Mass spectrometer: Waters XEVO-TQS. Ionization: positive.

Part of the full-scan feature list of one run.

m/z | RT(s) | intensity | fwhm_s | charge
569.939 | 824 | 1.3e7 | 5 | -
488.197 | 825 | 1.3e7 | 15 | -
761.067 | 825 | 1.3e7 | 20 | -
267.986 | 827 | 1.3e7 | 10 | -
485.700 | 829 | 1.5e7 | 5 | -
834.610 | 829 | 1.2e7 | 10 | -
180.919 | 830 | 1.5e7 | 85 | -
181.175 | 830 | 1.3e7 | 14 | -
402.355 | 831 | 1.6e7 | 161 | -
362.794 | 831 | 1.5e7 | 8 | -
268.498 | 831 | 1.4e7 | 6 | -
516.746 | 832 | 1.5e7 | 14 | -
180.855 | 832 | 1.4e7 | 8 | -
349.031 | 832 | 1.2e7 | 7 | -
571.283 | 834 | 1.2e7 | 13 | -
181.047 | 835 | 1.5e7 | 87 | -
181.239 | 835 | 1.3e7 | 11 | -
761.131 | 836 | 1.2e7 | 34 | -
834.802 | 837 | 1.4e7 | 7 | -
181.111 | 837 | 1.4e7 | 87 | -
834.994 | 837 | 1.3e7 | 10 | -
326.049 | 839 | 1.4e7 | 14 | -
305.692 | 839 | 1.3e7 | 4 | -
457.663 | 840 | 1.4e7 | 18 | -
687.203 | 841 | 1.3e7 | 17 | -
485.700 | 845 | 1.5e7 | 20 | -
761.067 | 846 | 1.3e7 | 13 | -
488.453 | 848 | 1.3e7 | 13 | -
834.546 | 851 | 1.3e7 | 34 | -
180.855 | 851 | 1.3e7 | 11 | -
305.692 | 851 | 1.2e7 | 11 | -
570.835 | 851 | 1.1e7 | 5 | -
760.939 | 853 | 1.4e7 | 37 | -
571.155 | 853 | 1.2e7 | 10 | -
760.875 | 854 | 1.5e7 | 61 | -
516.746 | 854 | 1.5e7 | 21 | -
488.133 | 855 | 1.4e7 | 15 | -
569.939 | 857 | 1.5e7 | 12 | -
612.505 | 857 | 1.3e7 | 13 | -
401.971 | 858 | 1.4e7 | 41 | -
